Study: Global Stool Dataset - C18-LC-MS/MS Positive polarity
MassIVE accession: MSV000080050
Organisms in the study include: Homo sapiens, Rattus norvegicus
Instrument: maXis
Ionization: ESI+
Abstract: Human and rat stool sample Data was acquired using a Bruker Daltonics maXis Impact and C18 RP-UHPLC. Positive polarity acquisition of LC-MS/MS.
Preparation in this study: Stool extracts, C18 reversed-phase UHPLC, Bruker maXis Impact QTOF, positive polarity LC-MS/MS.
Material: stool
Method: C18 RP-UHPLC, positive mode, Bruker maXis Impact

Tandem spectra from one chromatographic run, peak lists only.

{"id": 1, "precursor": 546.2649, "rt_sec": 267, "mz": [110.0700, 120.0792, 129.1024, 130.0647, 136.0761, 159.0929, 180.1018, 185.1632, 229.1507, 237.1212], "height": [29, 66, 50, 37, 100, 30, 35, 34, 30, 32]}

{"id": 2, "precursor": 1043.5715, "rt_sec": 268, "mz": [299.1724, 412.2513, 655.3366, 737.3854, 754.4100, 755.4095, 855.4603, 936.5116, 954.5126, 1043.5695], "height": [91, 75, 51, 75, 100, 58, 47, 78, 53, 79]}

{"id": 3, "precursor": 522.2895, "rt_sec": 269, "mz": [110.0709, 129.1029, 136.0744, 158.0920, 173.1276, 186.0866, 187.1020, 189.1203, 214.1174, 299.1702], "height": [62, 44, 66, 86, 74, 82, 48, 42, 42, 100]}

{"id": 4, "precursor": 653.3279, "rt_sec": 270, "mz": [120.0809, 136.0759, 159.0912, 171.1121, 240.1326, 243.1445, 271.1411, 277.1543, 288.1339, 414.2716], "height": [55, 100, 80, 43, 45, 46, 49, 50, 58, 55]}

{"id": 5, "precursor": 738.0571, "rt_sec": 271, "mz": [110.0723, 129.1030, 136.0756, 169.0955, 187.1073, 240.1304, 332.1597, 386.2407, 393.2101, 400.1835], "height": [20, 19, 100, 24, 33, 25, 19, 60, 27, 22]}

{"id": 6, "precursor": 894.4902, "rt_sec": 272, "mz": [230.1126, 329.1813, 331.1602, 563.2808, 646.3180, 664.3278, 745.3881, 746.3931, 763.4115, 894.4922], "height": [28, 28, 31, 42, 60, 29, 36, 30, 32, 100]}

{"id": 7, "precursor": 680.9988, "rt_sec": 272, "mz": [110.0713, 130.0641, 136.0754, 147.1113, 155.0805, 159.0895, 181.0606, 244.0934, 284.1269, 310.1761], "height": [66, 59, 100, 69, 61, 80, 75, 63, 62, 65]}

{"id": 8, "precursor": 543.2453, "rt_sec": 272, "mz": [120.0796, 136.0753, 159.0908, 185.1644, 187.1087, 229.1543, 246.0734, 327.1317, 328.1358, 329.1473], "height": [39, 64, 43, 40, 36, 82, 36, 100, 46, 79]}

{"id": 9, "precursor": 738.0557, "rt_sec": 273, "mz": [120.0816, 136.0755, 187.1089, 200.1373, 215.1395, 223.1037, 263.1381, 357.2210, 386.2398, 393.2091], "height": [37, 100, 37, 42, 43, 28, 45, 31, 62, 30]}

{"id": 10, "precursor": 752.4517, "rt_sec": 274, "mz": [180.1022, 187.1065, 201.1237, 213.0850, 213.1577, 215.1401, 330.1625, 357.1764, 427.2172, 752.4531], "height": [13, 15, 14, 19, 25, 100, 20, 12, 37, 16]}

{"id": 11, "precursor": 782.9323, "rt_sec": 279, "mz": [129.1016, 158.0911, 169.0610, 186.0866, 199.1090, 227.1012, 301.1141, 414.1952, 457.2625, 542.2504], "height": [28, 41, 24, 100, 27, 58, 54, 46, 37, 35]}

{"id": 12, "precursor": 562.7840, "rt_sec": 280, "mz": [120.0805, 129.0990, 136.0753, 180.1020, 187.1447, 209.1670, 215.1371, 227.1127, 249.1227, 253.1189], "height": [83, 45, 100, 45, 32, 37, 67, 35, 51, 42]}

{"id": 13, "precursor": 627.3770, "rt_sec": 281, "mz": [120.0814, 172.0729, 185.1648, 186.1225, 187.1429, 199.1083, 227.1038, 228.1066, 343.1635, 521.2978], "height": [56, 36, 100, 48, 36, 41, 50, 34, 40, 54]}

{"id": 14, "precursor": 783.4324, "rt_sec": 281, "mz": [120.0809, 136.0736, 158.0918, 186.0859, 197.1283, 227.1006, 231.1609, 301.1146, 303.1631, 641.3195], "height": [39, 63, 45, 100, 38, 44, 41, 44, 38, 43]}

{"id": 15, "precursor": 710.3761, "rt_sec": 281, "mz": [110.0706, 120.0800, 219.1499, 233.1641, 247.1442, 248.1496, 253.1252, 360.2286, 361.2253, 457.2345], "height": [24, 65, 64, 24, 100, 34, 27, 43, 25, 31]}

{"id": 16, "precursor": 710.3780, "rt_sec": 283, "mz": [120.0794, 136.0760, 219.1502, 229.1529, 245.0789, 247.1430, 248.1446, 360.1034, 360.2281, 457.2347], "height": [46, 26, 42, 20, 22, 100, 27, 37, 34, 28]}

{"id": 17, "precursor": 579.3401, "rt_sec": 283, "mz": [120.0816, 129.1019, 180.0975, 187.1446, 188.0692, 215.1399, 249.1573, 340.1831, 345.1029, 577.3263], "height": [46, 27, 26, 100, 22, 26, 20, 20, 26, 28]}

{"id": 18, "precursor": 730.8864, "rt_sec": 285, "mz": [120.0805, 157.1355, 159.0905, 185.1261, 197.1273, 215.1395, 242.1489, 327.2379, 355.2326, 432.1731], "height": [52, 100, 38, 33, 34, 38, 63, 41, 58, 33]}

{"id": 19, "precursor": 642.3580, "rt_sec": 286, "mz": [110.0701, 159.0921, 181.0505, 229.1536, 267.1310, 272.1730, 300.1660, 309.1447, 343.1956, 414.2173], "height": [36, 100, 38, 81, 44, 67, 49, 36, 69, 38]}

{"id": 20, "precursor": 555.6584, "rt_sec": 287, "mz": [120.0805, 129.1020, 136.0749, 137.0586, 173.1282, 185.1289, 200.1379, 229.1181, 230.1147, 295.2144], "height": [31, 100, 34, 36, 39, 24, 52, 23, 22, 22]}

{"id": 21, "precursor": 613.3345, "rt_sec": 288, "mz": [110.0700, 120.0790, 136.0756, 181.0482, 188.0683, 197.1294, 241.0807, 243.1319, 611.3270, 611.8293], "height": [43, 44, 55, 49, 41, 57, 40, 41, 100, 58]}

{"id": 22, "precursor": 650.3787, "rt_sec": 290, "mz": [129.0992, 136.0747, 157.1343, 180.0977, 185.1263, 215.1372, 271.0626, 311.1699, 327.2078, 350.1521], "height": [50, 49, 98, 35, 100, 30, 32, 28, 27, 29]}

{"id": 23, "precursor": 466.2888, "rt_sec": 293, "mz": [110.0710, 156.0765, 207.0908, 285.1579, 343.1625, 344.1714, 345.1741, 420.2843, 466.2885], "height": [7, 11, 9, 17, 24, 100, 15, 7, 19]}

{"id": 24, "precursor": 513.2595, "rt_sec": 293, "mz": [120.0799, 129.1009, 196.1450, 197.1257, 201.1060, 214.1528, 253.1934, 271.2042, 272.2076, 294.1790], "height": [100, 65, 63, 64, 49, 63, 80, 84, 45, 46]}

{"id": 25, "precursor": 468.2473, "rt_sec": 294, "mz": [110.0697, 156.0774, 271.1417, 285.1595, 286.1610, 343.1627, 344.1723, 345.1746, 466.2896, 468.2459], "height": [13, 9, 7, 27, 6, 27, 100, 25, 10, 12]}

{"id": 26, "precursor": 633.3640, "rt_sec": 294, "mz": [120.0788, 133.0858, 136.0739, 159.0922, 166.0859, 177.1166, 180.1012, 181.1033, 187.1469, 201.1219], "height": [100, 77, 86, 45, 36, 41, 34, 36, 82, 42]}

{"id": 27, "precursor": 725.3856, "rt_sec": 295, "mz": [110.0739, 129.1030, 136.0754, 159.0878, 183.1495, 185.1682, 211.1420, 213.1608, 229.1547, 376.2241], "height": [53, 48, 100, 43, 94, 40, 55, 68, 93, 53]}

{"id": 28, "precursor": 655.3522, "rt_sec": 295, "mz": [120.0805, 129.1036, 136.0760, 166.0871, 173.1300, 228.1333, 263.1338, 652.3441, 652.8387, 655.3481], "height": [51, 33, 33, 30, 29, 27, 25, 29, 40, 100]}

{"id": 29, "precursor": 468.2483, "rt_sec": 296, "mz": [110.0709, 120.0815, 156.0767, 180.1006, 207.0918, 343.1643, 344.1723, 345.1721, 466.2869, 468.2500], "height": [39, 13, 69, 10, 11, 18, 100, 25, 18, 17]}

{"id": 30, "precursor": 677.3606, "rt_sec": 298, "mz": [133.0860, 136.0770, 204.0641, 325.1166, 337.1160, 464.2115, 490.1938, 522.2170, 674.3500, 677.3638], "height": [32, 29, 37, 26, 45, 32, 44, 34, 27, 100]}
